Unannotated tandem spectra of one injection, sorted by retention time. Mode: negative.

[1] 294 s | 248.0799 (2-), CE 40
248.0802(1.00)
184.0019(0.81)
184.5047(0.15)
176.9940(0.09)
151.0400(0.06)
79.9572(0.05)
191.0094(0.04)
169.0511(0.03)
102.1757(0.03)
55.6246(0.03)
163.0753(0.03)
69.8078(0.03)
129.5098(0.03)
55.4265(0.03)
71.6089(0.03)
443.5886(0.03)

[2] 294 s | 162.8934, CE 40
162.8936(1.00)
116.9209(0.10)
145.8909(0.06)
133.0660(0.03)
119.0501(0.01)
135.0450(0.01)
147.0814(0.01)
78.9589(0.01)
89.0429(0.01)
147.0310(0.01)

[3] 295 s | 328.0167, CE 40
116.9285(1.00)
99.9257(0.09)
304.2614(0.03)
200.8584(0.02)
166.8744(0.02)
56.0668(0.02)

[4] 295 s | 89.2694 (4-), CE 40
110.5808(1.00)
68.0681(0.98)
249.7253(0.96)
347.5755(0.91)
76.7556(0.91)

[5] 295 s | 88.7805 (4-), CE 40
329.1194(1.00)
59.5577(0.95)
52.3327(0.93)
74.8548(0.89)
52.6203(0.85)
70.1279(0.84)
115.7414(0.81)
193.4525(0.78)
71.1502(0.76)

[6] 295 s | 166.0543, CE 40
68.9958(1.00)
79.9573(0.44)
80.9570(0.06)
151.0070(0.04)
83.0139(0.04)
80.9653(0.03)
123.0453(0.03)
152.0121(0.02)

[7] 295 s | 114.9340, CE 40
114.9341(1.00)
97.9313(0.27)
92.6378(0.02)
77.4948(0.01)

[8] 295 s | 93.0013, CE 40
65.0396(1.00)
74.9907(0.99)
76.9877(0.48)
93.0015(0.30)
73.0116(0.25)

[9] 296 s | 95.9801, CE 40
77.9696(1.00)
95.9807(0.32)
79.9572(0.03)

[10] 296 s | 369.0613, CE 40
124.9913(1.00)
126.9304(0.18)
256.9574(0.16)
231.2671(0.06)
79.9574(0.04)
116.9288(0.04)
94.9807(0.04)
71.0281(0.03)

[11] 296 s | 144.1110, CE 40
99.9258(1.00)
144.1114(0.33)
82.0301(0.22)
63.9744(0.17)
72.0151(0.17)
97.9818(0.15)

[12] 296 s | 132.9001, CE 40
132.9001(1.00)
127.8691(0.05)
115.9208(0.04)
119.8819(0.04)

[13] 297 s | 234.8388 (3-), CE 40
220.1470(1.00)
190.8490(0.56)
115.9207(0.41)
100.9336(0.38)
75.0087(0.26)
198.9706(0.21)
85.0295(0.19)
208.8594(0.12)
113.0242(0.08)
216.8614(0.06)
99.9258(0.05)
95.0137(0.04)
156.8948(0.04)
178.1000(0.04)
217.0717(0.04)
57.0343(0.03)
199.8516(0.03)
71.0137(0.03)
168.9601(0.03)
59.0136(0.03)
134.8948(0.03)
177.0925(0.02)

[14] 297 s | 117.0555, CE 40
99.9258(1.00)

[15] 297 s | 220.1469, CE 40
220.1475(1.00)
205.1236(0.29)
148.0529(0.06)
202.8526(0.01)
55.0443(0.01)
55.0365(0.01)
55.0389(0.01)
116.9290(0.01)
55.0468(0.01)
121.8313(0.01)
173.2064(0.01)

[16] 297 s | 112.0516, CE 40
112.0517(1.00)
96.8634(0.06)
105.1205(0.05)

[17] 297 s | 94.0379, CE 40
94.0379(1.00)
76.9702(0.17)
66.0349(0.04)
56.6485(0.01)

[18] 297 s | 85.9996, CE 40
85.9997(1.00)
52.7392(0.05)
70.0855(0.05)

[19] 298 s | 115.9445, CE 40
99.9258(1.00)
115.9446(0.34)
74.0247(0.05)
81.0778(0.01)

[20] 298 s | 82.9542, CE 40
82.9542(1.00)
66.9592(0.06)
51.0260(0.01)

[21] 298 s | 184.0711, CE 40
140.0814(1.00)
184.0712(0.81)
156.9365(0.23)
99.9262(0.12)
115.9212(0.09)
99.8539(0.07)

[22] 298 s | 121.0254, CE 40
93.0347(1.00)
81.8844(0.23)
52.0735(0.19)

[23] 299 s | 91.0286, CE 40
74.9908(1.00)
59.9671(0.06)
59.0138(0.03)
91.0288(0.02)
75.9623(0.01)

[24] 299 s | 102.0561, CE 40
102.0559(1.00)
73.0294(0.83)
54.0303(0.25)
95.8625(0.24)

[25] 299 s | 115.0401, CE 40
97.9313(1.00)
99.9256(0.04)

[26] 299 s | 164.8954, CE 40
164.8957(1.00)
149.0096(0.61)
121.0297(0.13)
147.8930(0.06)
74.9907(0.06)
93.0346(0.03)
150.0323(0.03)
91.0223(0.03)
148.0483(0.02)
136.0534(0.01)
93.0012(0.01)
78.9594(0.01)
110.1489(0.01)

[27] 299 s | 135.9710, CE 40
109.9421(1.00)
135.9706(0.26)
100.9258(0.13)
80.9651(0.05)
93.0285(0.04)
77.1007(0.04)
64.0051(0.03)

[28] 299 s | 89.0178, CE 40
71.0139(1.00)
78.1866(0.74)
65.5020(0.72)
50.6381(0.69)
86.3484(0.69)
60.6003(0.66)
57.2945(0.65)

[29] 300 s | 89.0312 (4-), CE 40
71.0137(1.00)
242.6543(0.92)
92.6119(0.91)
352.0710(0.90)
56.4159(0.88)
292.6932(0.88)
274.9963(0.85)
52.4706(0.77)
304.2399(0.76)

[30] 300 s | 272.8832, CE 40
116.9286(1.00)
272.8837(0.33)
124.9913(0.07)
99.9258(0.04)
236.8624(0.03)
254.8728(0.02)
61.9883(0.02)
100.9335(0.02)
115.9209(0.01)

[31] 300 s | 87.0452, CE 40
87.0452(1.00)
54.3680(0.05)
51.5626(0.04)

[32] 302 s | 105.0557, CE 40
61.0291(1.00)
67.6245(0.94)
55.3163(0.85)
53.2800(0.77)

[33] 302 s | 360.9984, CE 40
116.9286(1.00)
99.9259(0.26)
200.8591(0.25)
319.3213(0.07)
293.8107(0.06)
161.0526(0.06)
52.9250(0.06)
52.0142(0.05)

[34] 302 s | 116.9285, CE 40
100.9259(1.00)
61.2057(0.03)
70.3973(0.03)
77.8368(0.03)
75.1151(0.03)
74.3886(0.03)
52.9794(0.03)
105.2677(0.03)
63.9374(0.03)

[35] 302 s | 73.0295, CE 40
73.0295(1.00)
72.9931(0.02)

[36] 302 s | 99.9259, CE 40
99.9259(1.00)
58.0295(0.01)
85.2745(0.01)
51.1825(0.01)
59.2388(0.01)
88.5484(0.01)
65.8285(0.01)

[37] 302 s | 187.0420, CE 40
187.0421(1.00)
115.0209(0.46)
125.0972(0.04)
71.0136(0.02)
107.0499(0.02)
143.0709(0.02)
99.9257(0.01)
169.9991(0.01)
137.9399(0.01)
125.0610(0.01)
133.0857(0.01)

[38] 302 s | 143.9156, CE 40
99.9259(1.00)
61.8999(0.13)
61.9040(0.12)

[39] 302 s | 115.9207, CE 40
99.9258(1.00)
115.9208(0.62)
74.0248(0.04)

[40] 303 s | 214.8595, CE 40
197.8568(1.00)
214.8596(0.68)
116.9286(0.33)
114.9341(0.32)
126.9302(0.14)
99.9257(0.04)
97.9314(0.03)
81.9917(0.02)

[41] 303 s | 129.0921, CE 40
129.0922(1.00)
115.1374(0.13)
64.9758(0.11)

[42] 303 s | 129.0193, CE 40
55.3095(1.00)
114.9284(0.95)

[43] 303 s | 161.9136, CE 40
115.9207(1.00)
161.9136(0.16)
144.8914(0.03)
61.9882(0.02)
99.9259(0.01)

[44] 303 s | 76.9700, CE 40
76.9700(1.00)
59.9671(0.03)
59.9851(0.01)

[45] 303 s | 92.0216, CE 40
75.9902(1.00)
74.9909(0.21)
75.9944(0.19)
59.9673(0.09)
92.0210(0.06)
78.9538(0.04)

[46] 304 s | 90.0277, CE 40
90.0278(1.00)
77.8140(0.06)

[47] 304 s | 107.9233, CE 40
99.9258(1.00)
100.9258(0.07)
107.9225(0.02)

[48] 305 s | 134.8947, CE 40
134.8947(1.00)
92.0254(0.20)
99.9258(0.06)
65.0142(0.02)

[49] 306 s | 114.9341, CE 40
114.9341(1.00)
97.9313(0.31)
71.0503(0.02)

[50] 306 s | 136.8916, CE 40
136.8917(1.00)
99.9257(0.04)
93.0345(0.02)
65.0016(0.02)

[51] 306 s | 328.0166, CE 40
116.9286(1.00)
99.9259(0.07)
166.0542(0.03)
154.0448(0.02)
322.7032(0.02)
186.9772(0.02)
110.0686(0.02)
143.1109(0.02)
104.8966(0.02)

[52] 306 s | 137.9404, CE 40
108.0216(1.00)
111.9374(0.22)
137.9408(0.08)
103.1175(0.05)

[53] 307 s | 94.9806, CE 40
77.9696(1.00)
77.6809(0.02)
57.5596(0.01)

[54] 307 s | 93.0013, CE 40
65.0396(1.00)
74.9908(0.75)
76.9877(0.41)
93.0015(0.21)
73.0116(0.19)

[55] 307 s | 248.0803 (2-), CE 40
184.0020(1.00)
248.0806(0.89)
151.0399(0.23)
184.5045(0.15)
176.9936(0.13)
79.9571(0.07)
169.0508(0.06)
124.4538(0.05)
101.4696(0.04)
116.9285(0.04)
369.7333(0.04)
124.4411(0.04)
351.6476(0.04)
373.1232(0.04)
122.0443(0.04)
113.4770(0.04)
79.8363(0.04)
99.7949(0.04)
87.0759(0.04)
95.0521(0.04)
74.8854(0.04)
50.6884(0.03)

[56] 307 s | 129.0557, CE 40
76.1482(1.00)
85.0289(1.00)
95.8372(0.91)
76.4399(0.91)
67.6637(0.87)

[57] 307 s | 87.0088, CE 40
87.0087(1.00)
70.0464(0.48)

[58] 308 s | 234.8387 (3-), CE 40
220.1470(1.00)
190.8488(0.51)
115.9207(0.46)
100.9335(0.39)
75.0087(0.21)
198.9706(0.18)
85.0295(0.17)
208.8598(0.13)
113.0245(0.08)
216.8624(0.05)
99.9256(0.05)
178.1003(0.05)
134.0239(0.05)
168.9601(0.04)
57.0344(0.04)
156.8954(0.03)
205.1235(0.03)
99.0087(0.03)
71.0139(0.03)
59.0137(0.02)
95.0138(0.02)
217.0717(0.02)

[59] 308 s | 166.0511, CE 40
166.0544(1.00)
79.9574(0.61)
80.9653(0.04)

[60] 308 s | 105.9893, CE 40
78.9590(1.00)
59.9964(0.58)
88.1484(0.11)
51.6190(0.10)

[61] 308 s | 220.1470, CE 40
220.1476(1.00)
205.1236(0.27)
148.0529(0.06)
55.0442(0.01)
55.0362(0.01)
202.8518(0.01)
55.0470(0.01)
118.9277(0.01)
93.0342(0.01)
177.1285(0.01)
138.1224(0.01)

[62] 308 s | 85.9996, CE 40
85.9996(1.00)
80.7626(0.06)
64.1671(0.05)
72.9482(0.05)
50.0071(0.05)
74.5748(0.05)

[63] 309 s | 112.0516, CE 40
112.0516(1.00)
72.1663(0.07)
51.0907(0.06)
65.5460(0.06)

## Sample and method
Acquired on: Thermo Q Exactive HF-X Orbitrap
This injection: method: negative ion data-dependent MS/MS; run type: pooled QC; chromatography: HILIC; SeQuant ZIC- pHILIC (150 x 2.1mm,5um); material: Blood (serum)
Study: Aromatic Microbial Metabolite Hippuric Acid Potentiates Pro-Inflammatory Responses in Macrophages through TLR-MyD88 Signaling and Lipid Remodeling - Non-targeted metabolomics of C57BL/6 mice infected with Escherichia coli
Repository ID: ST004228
